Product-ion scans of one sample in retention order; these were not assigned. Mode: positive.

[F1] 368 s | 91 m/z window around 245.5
141.955:124 149.022:269 182.959:247 205.083:192 207.030:180 208.945:125 217.105:234 223.061:480 223.983:190 237.457:160 239.086:197 242.782:999 243.117:308 248.106:157 267.059:224 279.155:301 281.048:338 307.129:313

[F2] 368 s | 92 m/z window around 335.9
120.079:92 132.100:168 166.084:105 281.047:214 297.079:157 335.691:251 336.193:85 344.696:999 345.200:295 355.684:190 363.669:257 364.171:97 371.657:111 374.518:205 374.853:120 375.851:125 539.276:110 557.287:185

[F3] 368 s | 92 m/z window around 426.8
120.079:395 233.162:332 261.160:332 385.868:381 385.885:317 387.167:999 387.498:504 391.873:775 392.207:489 404.523:723 404.857:504 405.207:326 408.743:286 437.897:610 438.228:331 440.564:330 456.249:309 457.236:363

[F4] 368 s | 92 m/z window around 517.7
199.178:247 227.172:216 476.769:679 477.272:334 477.771:107 478.735:348 479.238:182 558.276:122 561.277:999 561.780:543 562.280:202 613.279:270 726.366:811 727.364:315 839.446:131 857.397:365 858.400:165 956.464:206

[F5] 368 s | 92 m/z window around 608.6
233.162:105 261.157:79 457.234:999 457.735:380 458.236:114 587.309:203 587.810:117 588.314:41 816.406:204 817.409:78 913.459:408 914.462:186 915.460:52

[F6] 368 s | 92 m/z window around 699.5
270.143:53 383.224:49 401.236:341 402.238:68 456.242:62 470.257:54 488.268:132 539.279:52 557.287:80 670.370:77 688.386:999 689.386:358 690.386:79 710.363:136 711.368:44 726.343:52

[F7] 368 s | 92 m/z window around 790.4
136.072:999 237.123:260 345.140:787 614.276:407 689.324:669 690.319:206 695.813:253 696.317:218 705.338:282 795.367:199 806.859:207 816.408:409 857.412:236 972.445:433 973.439:208 1073.475:203 1144.526:562 1145.532:359

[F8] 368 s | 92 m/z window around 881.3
243.109:186 756.533:147 770.564:148 774.648:172 839.453:439 840.443:250 842.301:155 857.404:713 858.399:431 861.389:319 862.400:266 913.448:999 913.487:471 914.468:598 915.461:386 915.992:305 922.029:181 1074.510:249

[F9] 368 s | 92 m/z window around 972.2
613.278:127 822.458:83 928.473:101 952.537:999 953.530:533 954.545:182 965.987:186 966.524:81 966.994:87 967.493:178 974.522:135 975.493:85 975.517:94 977.483:141 1017.539:377 1018.581:141 1019.540:141 1121.543:111

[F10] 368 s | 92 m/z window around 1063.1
801.774:437 849.548:450 857.006:451 859.633:553 865.500:454 879.630:457 904.417:618 958.331:583 962.467:691 1017.537:601 1017.611:437 1021.502:493 1034.517:441 1034.556:496 1035.477:441 1049.550:999 1070.638:504 1153.468:465

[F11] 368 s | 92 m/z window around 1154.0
517.302:57 913.457:410 913.499:106 914.448:137 914.481:109 914.513:60 1027.517:58 1028.503:53 1121.547:942 1122.545:632 1123.552:230 1125.545:87 1143.541:65 1144.528:60 1173.607:999 1174.617:682 1175.614:178 1195.591:164

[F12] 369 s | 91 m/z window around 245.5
141.958:282 149.021:548 182.958:460 205.083:423 207.031:383 208.942:306 214.914:278 217.106:489 223.062:999 223.984:362 230.889:217 239.087:328 242.781:765 243.117:277 267.061:532 279.157:604 281.051:540 307.126:220

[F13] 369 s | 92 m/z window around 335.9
120.079:196 132.099:184 166.083:214 281.047:511 282.050:149 297.079:399 299.072:145 301.137:196 335.691:227 344.696:999 345.197:297 355.684:177 363.668:321 374.521:457 374.853:242 375.847:211 376.186:152 557.288:217

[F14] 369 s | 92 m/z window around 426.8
120.078:296 233.163:248 246.126:304 261.157:232 385.875:400 386.210:258 387.168:694 387.506:309 391.876:631 392.206:383 404.524:618 404.857:384 405.212:999 408.742:277 437.892:338 438.230:247 457.230:248 632.320:220

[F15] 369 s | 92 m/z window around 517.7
166.083:122 199.177:157 227.172:173 441.801:154 476.767:351 477.271:191 478.736:373 479.239:167 558.278:139 561.275:999 561.777:515 562.280:223 613.282:151 726.363:476 727.368:171 857.396:425 858.399:153 956.467:194

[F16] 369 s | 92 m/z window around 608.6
233.162:106 261.158:86 457.234:999 457.735:383 458.236:122 587.310:168 587.815:101 816.405:203 817.406:69 913.459:411 914.465:196 915.465:51

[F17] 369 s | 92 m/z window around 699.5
270.140:60 401.234:371 402.236:68 456.245:65 470.255:58 488.264:130 539.272:54 557.290:72 652.360:40 670.372:77 688.383:999 689.385:338 690.387:77 710.364:133 711.368:42

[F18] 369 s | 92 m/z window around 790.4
136.074:999 345.140:837 614.277:278 631.283:345 675.623:266 689.328:615 695.804:250 705.327:284 816.407:601 816.472:255 817.404:299 857.415:277 972.423:225 972.447:318 973.396:249 1144.536:253 1144.571:228 1160.530:238

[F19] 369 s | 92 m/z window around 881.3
671.690:139 703.566:112 720.673:95 781.590:118 786.585:135 807.493:140 813.385:101 839.438:123 840.452:106 857.392:362 857.475:108 912.417:120 913.453:999 913.503:157 914.468:359 915.452:293 915.970:124 916.474:111

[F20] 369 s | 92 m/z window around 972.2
759.562:192 783.538:195 785.492:223 818.472:207 839.484:289 934.319:228 952.536:999 953.513:292 953.579:200 966.000:417 966.497:379 967.015:217 974.522:218 975.528:210 1017.541:674 1017.573:198 1018.536:389 1019.551:270

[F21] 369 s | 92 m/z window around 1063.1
765.346:493 791.555:501 844.420:673 869.710:420 870.538:420 871.601:999 876.503:527 903.946:402 920.978:405 921.519:540 935.343:436 961.478:442 964.961:443 971.930:500 994.290:505 1034.537:401 1079.493:439 1197.429:555

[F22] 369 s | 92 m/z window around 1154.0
816.406:67 913.449:273 914.460:210 915.457:93 928.476:52 955.837:58 1121.542:450 1122.538:223 1122.592:48 1123.552:122 1173.615:999 1174.612:593 1175.607:85 1175.641:87 1176.610:48 1195.594:197 1196.590:61 1196.635:48

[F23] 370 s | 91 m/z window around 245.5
149.021:396 155.000:155 182.959:423 205.083:308 207.029:298 208.940:143 214.916:177 215.123:135 217.105:255 223.060:999 223.987:367 224.061:188 230.887:141 239.086:182 242.783:137 267.060:255 279.156:470 281.047:413

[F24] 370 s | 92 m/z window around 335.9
120.078:259 132.099:126 166.082:208 281.049:999 282.048:257 283.044:166 297.080:750 298.080:201 299.067:205 301.138:221 303.648:137 325.196:202 344.694:488 345.196:153 363.670:141 374.520:216 374.855:127 375.853:138

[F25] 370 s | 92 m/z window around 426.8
120.078:77 159.088:71 233.161:75 246.124:243 274.119:183 385.878:144 391.876:170 392.206:60 392.859:174 393.193:107 404.524:165 404.860:94 405.213:999 406.216:196 407.219:66 408.740:63 437.891:66 457.232:88

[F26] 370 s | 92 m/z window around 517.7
159.089:167 227.171:148 441.798:528 442.800:151 445.790:295 476.766:401 478.737:487 479.239:217 558.279:151 561.272:999 561.778:626 562.283:218 613.276:202 726.359:496 727.364:205 857.397:544 858.395:211 956.464:345

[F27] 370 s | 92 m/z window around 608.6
233.162:105 261.158:92 457.234:999 457.735:382 458.238:114 587.309:181 587.813:111 816.403:175 817.406:76 913.459:403 914.464:176 915.463:50

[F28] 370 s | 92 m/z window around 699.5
401.238:361 402.241:72 456.251:93 470.255:84 488.265:175 557.284:72 660.344:101 670.369:87 688.383:999 689.390:314 710.367:180 745.398:139 746.407:91 768.470:83 797.383:63 971.535:69 972.542:91 1054.569:60

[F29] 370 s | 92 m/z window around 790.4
136.073:424 345.141:567 472.283:257 623.779:273 650.590:325 680.589:332 689.316:366 690.320:366 753.321:266 800.751:266 806.352:275 814.339:251 816.420:999 816.470:379 817.401:449 824.357:322 873.439:269 1144.545:308

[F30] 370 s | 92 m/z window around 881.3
513.246:133 675.589:211 685.385:201 703.634:185 712.575:169 727.531:158 753.730:167 839.439:163 855.840:132 857.397:430 873.381:133 877.426:261 893.448:135 913.463:999 914.452:511 915.474:164 915.975:137 916.473:348

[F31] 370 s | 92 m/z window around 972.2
741.637:270 772.412:252 796.393:233 796.526:233 807.507:235 847.632:240 952.537:471 953.517:255 965.995:436 966.506:999 966.984:282 975.493:232 977.493:258 979.473:349 985.528:233 1017.539:853 1018.552:751 1074.525:460

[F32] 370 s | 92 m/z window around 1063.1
744.560:582 748.501:583 826.540:885 840.732:549 850.923:622 853.352:623 860.317:556 861.462:765 864.599:766 866.392:558 867.932:698 896.531:567 907.501:999 916.390:717 947.661:547 966.432:589 977.433:556 1033.509:838

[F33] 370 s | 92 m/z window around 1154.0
654.271:65 767.358:80 896.432:69 913.465:642 913.508:158 914.470:225 915.477:94 1027.508:67 1121.554:320 1122.533:159 1123.557:100 1173.610:999 1174.610:611 1175.614:303 1176.611:66 1195.596:185 1196.581:75 1196.614:105

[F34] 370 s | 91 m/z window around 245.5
141.957:257 149.019:482 182.959:408 190.931:220 201.009:194 205.083:495 207.028:493 208.941:324 214.915:211 217.103:420 223.062:999 223.983:477 225.057:186 230.888:185 239.087:310 267.059:365 279.155:684 281.049:464

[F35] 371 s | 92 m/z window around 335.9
120.078:150 166.083:89 281.047:999 282.050:235 283.045:165 297.080:781 298.083:191 299.066:287 301.138:377 303.647:105 308.087:137 313.897:76 325.199:240 325.534:98 344.695:193 355.068:100 371.097:106 374.523:78

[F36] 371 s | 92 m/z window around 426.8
159.088:126 173.125:60 201.119:66 233.162:82 246.124:365 261.157:58 274.119:242 300.157:64 391.875:61 392.861:164 393.193:115 404.527:123 404.859:85 405.214:999 406.213:227 407.217:76 437.893:68 438.232:62

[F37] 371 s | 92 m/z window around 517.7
159.088:558 201.120:415 398.199:375 441.794:999 442.798:428 445.790:601 478.734:333 480.844:667 481.041:395 481.445:236 506.269:290 561.275:723 563.277:834 564.281:240 715.407:369 726.361:383 857.401:394 956.465:244

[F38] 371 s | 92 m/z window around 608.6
233.163:107 261.156:86 457.234:999 457.735:404 458.234:125 587.308:165 587.812:105 816.406:209 817.409:83 913.459:417 914.464:191 915.466:57

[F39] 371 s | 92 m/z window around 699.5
129.099:209 243.110:359 401.234:639 456.245:291 488.267:311 539.289:241 656.328:264 660.348:303 670.381:364 684.864:212 688.377:999 689.384:260 710.365:398 733.344:219 745.403:281 771.433:253 1070.601:292 1071.621:258

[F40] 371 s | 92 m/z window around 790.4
136.074:608 625.649:669 694.097:501 715.391:509 715.413:509 751.372:603 767.366:527 786.114:666 800.768:656 806.349:675 812.426:728 814.356:543 816.399:999 816.439:813 817.411:748 818.073:578 829.449:959 992.522:524

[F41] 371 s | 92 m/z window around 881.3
243.106:113 472.272:120 635.182:113 684.632:95 713.812:120 775.655:106 829.385:104 839.460:130 850.393:121 856.326:136 857.406:131 878.435:133 913.455:999 914.460:510 915.480:256 916.003:183 919.393:105 1056.513:101

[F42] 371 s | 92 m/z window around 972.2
678.594:284 777.518:265 789.457:320 803.561:269 813.580:514 822.629:286 910.350:258 935.474:261 941.950:291 965.992:310 966.491:546 967.004:546 968.474:295 989.537:299 1017.547:999 1018.539:409 1074.524:700 1076.519:483

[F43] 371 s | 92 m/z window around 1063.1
303.213:532 686.625:512 826.611:843 842.645:709 852.404:999 861.438:574 864.445:575 879.093:507 898.572:586 918.618:667 934.447:672 945.458:977 949.039:602 973.419:686 1004.403:697 1022.478:703 1027.568:705 1033.515:550

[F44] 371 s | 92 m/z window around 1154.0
767.359:58 816.388:73 860.432:61 913.460:577 914.449:216 914.520:56 1121.533:65 1121.573:73 1122.563:91 1131.591:57 1173.627:999 1174.609:544 1174.670:79 1175.620:224 1176.589:67 1195.598:190 1196.579:105 1197.585:59

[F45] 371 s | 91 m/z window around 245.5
141.955:221 149.021:431 166.084:283 182.958:458 190.933:174 201.007:230 205.082:280 207.029:361 208.942:245 217.103:340 223.063:999 223.986:315 239.087:243 267.059:394 279.157:542 281.049:461 282.142:615 380.190:240

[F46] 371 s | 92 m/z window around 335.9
120.078:167 281.048:999 282.049:257 283.045:130 297.079:641 298.079:209 299.063:228 300.069:63 301.129:620 301.621:79 308.085:85 309.102:72 313.902:64 325.194:132 344.695:58 355.068:69 371.101:113 424.145:72

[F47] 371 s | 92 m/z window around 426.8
159.089:134 173.125:145 201.121:103 246.125:288 274.119:239 300.153:99 391.872:96 392.854:96 393.198:85 404.525:133 404.859:89 405.213:999 406.217:239 437.891:202 438.226:154 440.562:116 451.231:87 556.275:101

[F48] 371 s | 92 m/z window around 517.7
159.087:77 281.120:62 352.195:55 370.203:54 380.190:294 381.193:52 398.201:342 399.206:66 441.796:113 445.789:60 449.234:57 480.840:53 481.050:107 481.247:76 563.280:999 564.279:292 565.283:56 715.406:50

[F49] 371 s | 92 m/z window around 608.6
233.162:111 261.158:95 457.233:999 457.734:396 458.235:114 587.305:173 587.810:96 816.408:193 817.407:90 913.457:412 914.459:173 915.465:52

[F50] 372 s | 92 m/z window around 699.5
173.125:395 227.099:516 401.235:470 456.249:427 488.267:598 656.336:999 656.843:683 657.341:530 658.325:415 660.348:988 688.379:970 689.374:425 691.307:360 710.360:375 745.410:461 747.407:375 971.556:394 1009.472:413

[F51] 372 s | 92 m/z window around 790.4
300.155:375 715.415:327 755.677:292 773.397:350 799.396:367 801.067:435 801.406:457 808.723:314 813.725:303 816.404:999 817.405:608 821.048:508 825.889:294 829.438:295 837.412:296 901.468:307 983.462:321 992.511:347

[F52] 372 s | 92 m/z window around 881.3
159.087:170 617.170:181 685.637:170 745.399:199 783.415:175 844.408:166 861.403:183 866.389:153 879.425:154 879.486:239 896.390:156 913.458:999 914.439:338 914.480:365 915.449:173 915.493:299 915.964:228 980.512:196

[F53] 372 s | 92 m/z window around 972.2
746.840:467 811.498:237 812.614:237 934.494:254 966.005:330 966.509:503 967.005:417 974.530:260 975.488:303 977.527:404 993.532:262 997.569:350 1011.555:235 1017.539:999 1018.549:708 1019.561:575 1074.510:515 1074.562:333

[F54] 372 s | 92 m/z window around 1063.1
702.515:539 703.517:450 774.511:472 786.572:571 805.620:449 808.404:482 825.544:455 826.547:520 849.208:461 854.395:529 867.185:599 878.522:469 887.373:471 889.461:607 905.385:714 920.466:480 1027.546:797 1071.573:999

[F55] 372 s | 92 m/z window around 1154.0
913.456:724 914.419:89 914.467:284 915.453:89 1121.534:117 1122.528:88 1129.580:150 1130.573:77 1173.614:999 1173.654:279 1174.608:608 1174.742:90 1175.608:276 1176.597:78 1177.584:138 1195.580:278 1196.611:105 1197.572:79

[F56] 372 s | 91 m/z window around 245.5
120.078:242 149.021:135 166.084:482 182.959:117 205.083:117 207.029:142 217.102:112 223.061:314 223.986:130 267.060:120 272.607:101 279.156:172 281.050:148 282.143:999 282.646:298 293.127:161 380.189:344 398.199:223

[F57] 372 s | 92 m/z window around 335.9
120.079:221 281.048:358 282.049:87 283.047:65 286.100:67 293.126:108 294.125:89 297.080:286 298.080:78 299.077:58 301.119:999 301.618:268 302.120:78 309.103:216 325.202:83 380.190:95 424.147:178 454.156:67

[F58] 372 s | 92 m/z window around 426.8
159.090:207 173.126:400 201.121:218 246.123:215 274.118:184 380.188:172 392.861:191 398.200:449 404.524:209 404.861:183 405.213:999 406.213:209 432.227:179 437.892:671 438.226:448 440.563:413 440.897:210 556.279:221

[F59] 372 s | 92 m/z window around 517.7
281.121:60 352.194:57 370.204:45 380.190:299 381.192:57 398.201:343 399.203:63 449.236:63 563.282:999 564.282:278 565.286:49

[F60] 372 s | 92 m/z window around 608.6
233.163:111 261.157:96 457.233:999 457.734:400 458.236:129 580.285:60 585.259:178 586.262:58 587.309:193 587.809:94 601.228:60 607.244:79 780.403:51 816.405:202 817.409:84 913.457:431 914.461:215 915.465:62

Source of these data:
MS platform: TripleTOF 6600
